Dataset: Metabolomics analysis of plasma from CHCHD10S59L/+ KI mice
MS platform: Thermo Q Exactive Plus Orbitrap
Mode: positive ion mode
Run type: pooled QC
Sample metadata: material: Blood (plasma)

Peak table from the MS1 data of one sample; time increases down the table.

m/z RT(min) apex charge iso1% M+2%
74.097 10.08 9.8e5 - - -
708.447 10.08 9.4e5 - - -
692.416 10.08 7.3e5 - - -
325.188 10.08 4.7e5 - - -
114.067 10.08 1.2e6 - - -
176.165 10.08 9.9e5 - - -
85.029 10.08 3.7e5 - - -
130.050 10.09 1.0e6 - - -
59.073 10.09 8.5e5 - - -
149.100 10.09 7.4e5 - - -
151.116 10.09 4.3e5 - - -
122.097 10.09 2.2e6 1 12 -
119.090 10.09 1.8e6 - - -
144.066 10.09 1.5e6 - - -
138.055 10.09 1.3e6 - - -
127.051 10.09 7.9e5 - - -
103.040 10.10 2.1e6 - - -
60.082 10.10 7.1e5 - - -
200.069 10.10 5.6e5 - - -
166.086 10.10 5.3e5 - - -
290.127 10.10 3.3e5 - - -
323.218 10.10 2.2e6 1 16 -
59.074 10.10 1.4e6 - - -
558.320 10.10 1.1e6 1 36 -
578.347 10.10 7.0e5 1 29 -
240.090 10.10 5.3e5 - - -
490.292 10.10 5.3e5 - - -
506.266 10.10 4.1e5 - - -
162.382 10.10 3.8e5 - - -
582.321 10.11 9.1e5 1 39 -
470.316 10.11 5.6e5 - - -
85.029 10.11 5.5e5 - - -
302.208 10.11 3.4e5 - - -
522.357 10.11 1.7e6 1 35 -
223.989 10.11 9.1e5 - - -
184.095 10.11 8.8e5 - - -
544.341 10.11 7.8e5 - - -
375.211 10.11 5.0e5 - - -
100.076 10.11 4.8e5 - - -
506.362 10.11 4.6e5 - - -
120.102 10.11 4.3e5 - - -
86.097 10.11 4.0e5 - - -
271.666 10.11 3.8e5 - - -
480.346 10.11 3.5e5 - - -
740.634 10.11 3.4e5 - - -
542.325 10.12 5.1e5 - - -
574.315 10.13 5.4e5 - - -
175.108 10.13 1.0e6 - - -
561.340 10.13 8.6e5 - - -
61.041 10.13 8.1e5 - - -
116.107 10.13 4.3e5 - - -
294.687 10.13 3.7e5 - - -
319.224 10.13 2.3e6 1 14 -
162.057 10.13 6.9e5 - - -
159.115 10.14 4.7e5 - - -
120.093 10.15 1.5e6 - - -
299.161 10.15 4.7e5 - - -
150.128 10.15 3.5e5 - - -
277.117 10.16 4.2e5 - - -
132.066 10.16 3.9e5 - - -
315.229 10.17 8.8e5 - - -
180.100 10.17 5.8e5 - - -
122.097 10.17 2.2e6 - - -
59.074 10.17 1.5e6 - - -
348.071 10.17 1.1e6 - - -
157.046 10.17 8.9e5 - - -
562.351 10.17 5.8e5 - - -
102.055 10.17 4.7e5 - - -
297.179 10.17 2.0e6 - - -
255.134 10.17 1.6e6 - - -
313.153 10.17 9.9e5 - - -
196.074 10.17 6.5e5 - - -
176.011 10.17 5.9e5 - - -
599.440 10.17 4.1e5 - - -
317.256 10.17 4.0e5 - - -
86.061 10.18 7.6e5 - - -
258.151 10.19 1.3e6 - - -
118.053 10.19 2.7e6 - - -
520.341 10.19 1.4e6 - - -
552.321 10.20 5.6e5 - - -
196.097 10.20 4.3e5 - - -
176.140 10.20 3.7e5 - - -
160.037 10.20 3.5e5 - - -
588.271 10.20 3.4e5 - - -
74.061 10.21 6.0e5 - - -
584.336 10.21 4.5e5 1 54 -
262.129 10.21 3.7e5 - - -
118.073 10.21 2.3e6 - - -
510.320 10.22 5.7e5 - - -
518.325 10.22 3.4e5 - - -
191.103 10.23 4.6e5 - - -
118.053 10.23 1.3e6 - - -
664.384 10.25 1.4e6 1 44 -
279.171 10.25 6.8e5 - - -
174.113 10.25 5.6e5 - - -
558.320 10.26 1.5e6 1 34 -
152.071 10.26 1.3e6 1 10 -
480.346 10.26 4.8e5 - - -
74.097 10.26 9.5e5 - - -
61.041 10.27 7.0e5 - - -
86.061 10.27 5.7e5 - - -
513.340 10.28 1.1e6 1 20 -
72.082 10.28 8.5e5 - - -
468.346 10.28 3.7e5 - - -
176.129 10.28 1.1e6 1 10 15
522.357 10.28 3.9e5 - - -
249.153 10.29 9.2e5 - - -
213.124 10.31 9.9e5 1 11 -
540.368 10.31 6.3e5 1 31 -
86.061 10.31 5.7e5 - - -
187.108 10.31 5.2e5 1 12 -
83.061 10.31 9.6e5 - - -
204.124 10.32 2.6e6 - - -
160.134 10.32 7.1e5 - - -
84.081 10.32 4.7e5 - - -
112.896 10.32 3.3e5 - - -
556.302 10.33 2.7e6 1 31 -
572.277 10.33 2.1e6 1 39 4
211.106 10.33 6.0e5 - - -
590.310 10.33 5.1e5 1 21 -
227.080 10.33 4.9e5 - - -
84.081 10.35 9.5e5 - - -
678.400 10.35 5.4e5 1 38 -
182.058 10.36 2.3e6 1 7 -
145.099 10.36 1.8e6 - - -
58.066 10.36 7.6e5 - - -
265.203 10.36 5.4e5 1 19 -
287.197 10.36 2.8e6 1 21 -
83.061 10.36 1.3e6 - - -
267.135 10.36 1.0e6 1 13 -
574.292 10.36 9.8e5 1 31 -
309.179 10.36 5.9e5 - - -
518.325 10.36 2.7e6 1 28 -
551.171 10.36 3.4e5 - - -
582.342 10.36 3.3e5 1 41 -
61.041 10.37 7.3e5 - - -
548.390 10.37 6.5e5 1 27 -
74.061 10.37 5.1e5 - - -
224.627 10.37 4.9e5 - - -
569.369 10.37 3.5e5 - - -
259.666 10.37 1.9e6 2 31 -
60.045 10.38 4.9e5 - - -
547.387 10.38 2.2e6 - - -
74.097 10.38 9.9e5 - - -
538.387 10.39 3.4e5 1 39 -
151.116 10.39 4.8e5 - - -
548.276 10.39 3.6e5 - - -
119.090 10.40 1.3e6 - - -
144.057 10.40 6.9e5 - - -
454.330 10.40 6.2e5 1 24 -
512.338 10.40 3.4e5 1 37 -
574.315 10.40 5.8e5 1 43 -
110.072 10.40 4.2e5 - - -
119.090 10.41 1.1e6 - - -
578.347 10.41 4.5e5 - - -
140.069 10.41 7.6e5 - - -
600.331 10.43 5.6e5 - - -
508.305 10.44 8.9e5 1 28 -
61.041 10.44 6.5e5 - - -
614.311 10.44 4.3e5 - - -
104.108 10.45 2.5e6 - - -
560.335 10.45 5.2e5 - - -
70.066 10.45 4.8e5 - - -
530.830 10.45 3.5e5 2 42 -
532.303 10.47 6.9e5 - - -
406.271 10.47 5.6e5 - - -
566.311 10.48 6.4e5 - - -
533.371 10.48 1.3e6 1 32 6
555.353 10.48 3.5e5 - - -
213.064 10.49 1.3e6 - - -
70.066 10.49 1.0e6 - - -
197.090 10.49 2.1e6 1 9 -
191.103 10.50 1.4e6 1 8 -
152.071 10.50 5.9e5 - - -
72.045 10.50 4.4e5 - - -
564.295 10.51 8.2e5 1 28 -
650.369 10.51 1.8e6 1 31 8
576.331 10.51 1.2e6 1 36 -
112.076 10.51 1.2e6 - - -
183.074 10.52 5.6e5 1 7 -
219.098 10.52 3.3e5 - - -
74.097 10.53 9.0e5 - - -
572.298 10.57 1.4e6 1 31 -
588.272 10.57 1.0e6 1 29 -
261.145 10.57 6.2e5 1 14 -
496.341 10.58 1.4e6 1 26 -
520.341 10.58 4.7e5 - - -
522.357 10.58 4.3e5 1 24 -
518.325 10.58 3.9e5 1 34 -
508.305 10.59 1.7e6 1 29 -
265.155 10.59 6.6e5 1 17 -
592.326 10.60 1.6e6 1 30 -
614.310 10.61 5.3e5 1 31 -
190.119 10.62 1.0e6 - - -
212.101 10.62 4.2e5 1 8 -
129.066 10.63 3.9e5 - - -
102.092 10.63 3.9e5 - - -
72.082 10.64 8.1e5 - - -
70.066 10.65 4.5e5 - - -
418.271 10.65 3.6e5 - - -
512.336 10.65 2.4e6 1 26 5
548.300 10.65 2.3e6 1 27 7
594.342 10.66 4.2e5 1 31 -
722.463 10.66 3.7e5 1 44 13
61.041 10.66 6.8e5 - - -
195.074 10.67 1.3e6 1 7 -
211.049 10.67 4.7e5 - - -
102.056 10.68 8.6e5 1 6 -
86.061 10.68 6.2e5 - - -
130.050 10.68 8.0e5 - - -
102.092 10.68 4.2e5 - - -
201.124 10.69 8.8e5 1 11 -
590.311 10.70 2.6e6 1 34 -
86.061 10.71 6.9e5 - - -
166.087 10.72 2.6e6 1 9 -
61.041 10.72 6.5e5 - - -
114.055 10.72 4.5e5 - - -
566.310 10.73 1.8e6 1 32 -
525.834 10.73 4.0e5 2 67 -
83.061 10.73 1.2e6 - - -
61.041 10.73 6.4e5 - - -
304.125 10.73 3.5e5 2 35 -
156.042 10.74 5.7e5 - - -
236.041 10.74 3.6e5 - - -
496.341 10.75 2.1e6 1 32 -
520.341 10.75 7.0e5 1 26 -
114.056 10.75 6.9e5 - - -
524.372 10.75 4.7e5 1 34 -
536.337 10.75 4.2e5 1 29 -
510.320 10.75 5.2e5 1 33 -
267.664 10.75 4.3e5 - - -
113.072 10.76 2.0e6 1 6 -
534.320 10.76 7.4e5 1 30 -
115.087 10.76 5.8e5 - - -
619.447 10.76 4.0e5 1 47 -
70.066 10.76 1.3e6 - - -
591.290 10.76 9.0e5 - - -
216.058 10.76 5.4e5 - - -
577.335 10.76 3.6e5 - - -
114.092 10.76 4.9e5 - - -
151.116 10.77 3.9e5 - - -
61.041 10.77 6.4e5 - - -
574.313 10.78 2.7e6 1 31 -
187.145 10.78 9.2e5 1 9 -
112.076 10.78 5.3e5 - - -
450.227 10.78 4.6e5 1 23 -
167.082 10.79 4.1e5 1 10 -
83.061 10.80 8.3e5 - - -
130.050 10.82 4.1e5 - - -
230.151 10.82 6.3e5 1 13 -
694.432 10.83 9.1e5 1 38 11
86.061 10.84 9.6e5 - - -
278.081 10.84 4.4e5 1 9 -
525.834 10.86 3.6e5 2 75 -
477.309 10.87 3.4e5 - - -
511.818 10.89 7.0e5 2 59 -
178.087 10.89 6.0e5 1 12 -
185.129 10.91 4.2e5 1 10 -
229.119 10.92 6.2e5 1 10 -
533.371 10.93 4.5e5 1 29 -
614.348 10.93 8.8e5 2 65 -
120.102 10.97 3.4e5 - - -
83.061 10.98 1.1e6 - - -
112.076 10.98 4.8e5 - - -
550.315 10.99 1.3e6 1 28 -
482.253 10.99 7.4e5 1 30 -
229.155 10.99 2.5e6 1 12 -
455.140 10.99 7.9e5 1 18 -
680.416 10.99 4.2e5 1 47 -
556.399 10.99 3.8e5 1 33 -
566.311 11.00 2.5e6 1 29 -
219.086 11.00 6.8e5 - - -
86.061 11.00 5.8e5 - - -
75.027 11.00 4.9e5 - - -
616.327 11.00 3.7e5 - - -
584.068 11.00 3.4e5 1 35 -
74.024 11.01 8.9e5 - - -
61.041 11.01 6.1e5 - - -
149.027 11.02 2.6e6 1 7 5
562.086 11.02 2.3e6 1 30 7
171.077 11.02 2.0e6 1 10 -
143.082 11.02 1.8e6 1 7 -
309.130 11.02 1.0e6 - - -
511.818 11.02 8.1e5 1 30 -
145.098 11.02 5.8e5 - - -
75.027 11.02 5.7e5 - - -
112.076 11.02 5.4e5 - - -
554.347 11.02 3.9e5 1 33 -
102.056 11.02 1.9e6 1 6 -
199.072 11.02 1.0e6 1 13 -
433.158 11.02 5.1e5 - - -
262.140 11.03 7.2e5 - - -
594.342 11.03 7.1e5 - - -
564.295 11.03 1.5e6 1 32 -
496.341 11.03 1.2e6 1 26 -
512.320 11.03 5.3e5 2 47 -
520.341 11.03 3.8e5 - - -
132.077 11.04 1.2e6 - - -
204.124 11.04 7.5e5 - - -
74.061 11.04 6.2e5 - - -
114.092 11.04 5.8e5 - - -
173.092 11.04 5.3e5 - - -
218.080 11.04 4.8e5 - - -
604.290 11.04 4.4e5 1 34 -
147.077 11.04 4.0e5 - - -
381.987 11.04 3.7e5 - - -
466.258 11.05 3.5e5 - - -
498.357 11.05 8.6e5 1 26 -
215.067 11.05 3.7e5 - - -
235.093 11.05 5.3e5 - - -
608.321 11.05 3.6e5 1 38 -
614.311 11.06 6.2e5 - - -
294.130 11.06 6.1e5 - - -
182.986 11.06 5.9e5 - - -
708.041 11.06 5.4e5 1 31 8
344.015 11.07 2.3e6 - - -
160.061 11.08 3.6e5 - - -
61.041 11.09 6.1e5 - - -
303.024 11.09 4.7e5 - - -
336.193 11.09 4.4e5 1 20 -
300.025 11.09 3.8e5 - - -
691.014 11.09 1.4e6 1 61 19
598.337 11.09 7.2e5 1 32 -
114.092 11.09 4.7e5 - - -
348.013 11.10 5.4e5 - - -
470.253 11.10 3.7e5 1 24 -
680.416 11.10 6.0e5 1 41 13
474.226 11.10 5.9e5 1 25 -
61.041 11.11 6.5e5 - - -
496.341 11.12 1.9e6 1 28 -
520.341 11.12 6.7e5 1 26 -
114.092 11.12 4.6e5 - - -
282.280 11.12 4.5e5 1 15 -
296.259 11.12 3.7e5 - - -
524.373 11.12 3.6e5 - - -
593.330 11.14 4.1e5 - - -
568.326 11.15 1.5e6 - - -
520.341 11.17 3.4e5 - - -
569.330 11.17 4.7e5 - - -
652.384 11.18 6.4e5 1 37 9
384.216 11.18 1.6e6 - - -
464.242 11.18 5.1e5 - - -
61.041 11.19 6.3e5 - - -
367.992 11.21 5.8e5 - - -
74.097 11.22 8.5e5 - - -
205.082 11.23 6.2e5 1 9 -
638.368 11.24 4.4e5 - - -
590.311 11.25 1.7e6 1 32 -
61.041 11.25 5.8e5 - - -
454.221 11.28 5.8e5 - - -
283.141 11.28 4.9e5 1 12 -
244.166 11.29 3.3e5 1 11 -
61.041 11.30 5.5e5 - - -
452.242 11.30 3.9e5 1 26 -
568.326 11.32 2.7e6 1 30 -
496.341 11.32 1.3e6 1 25 -
520.341 11.32 4.3e5 - - -
83.061 11.33 1.1e6 - - -
518.844 11.34 3.6e5 2 53 -
440.242 11.35 1.4e6 1 23 4
204.124 11.35 5.0e5 - - -
481.241 11.35 3.4e5 1 17 -
198.088 11.35 6.6e5 - - -
480.237 11.36 1.4e6 - - -
496.341 11.37 4.6e5 - - -
604.409 11.37 8.0e5 1 40 9
217.155 11.39 5.1e5 1 13 -
606.306 11.39 3.9e5 - - -
61.041 11.42 6.1e5 - - -
532.304 11.42 5.7e5 1 30 -
112.076 11.43 5.0e5 1 9 -
70.066 11.43 4.4e5 - - -
590.310 11.43 8.9e5 1 28 -
509.336 11.43 6.7e5 1 31 -
275.661 11.44 7.3e5 2 30 -
266.656 11.44 5.7e5 2 30 -
61.041 11.44 6.5e5 - - -
86.061 11.45 5.7e5 - - -
132.066 11.45 9.8e5 1 7 -
229.119 11.46 2.8e6 1 11 -
160.061 11.46 2.5e6 1 7 -
450.226 11.46 2.5e6 1 24 -
235.093 11.46 2.4e6 1 10 -
144.982 11.46 4.9e5 - - -
247.093 11.46 4.8e5 - - -
622.301 11.46 5.6e5 - - -
125.987 11.47 6.8e5 - - -
147.077 11.47 4.4e5 - - -
442.221 11.47 4.8e5 - - -
370.200 11.47 4.3e5 1 16 -
143.082 11.48 1.8e6 1 7 -
204.124 11.48 1.4e6 - - -
383.966 11.48 4.0e5 - - -
160.134 11.48 3.7e5 - - -
480.237 11.49 7.6e5 1 20 -
243.109 11.49 4.4e5 1 11 14
124.087 11.49 4.2e5 - - -
466.221 11.51 1.1e6 1 22 -
448.211 11.51 1.1e6 1 25 -
550.315 11.51 8.5e5 1 30 -
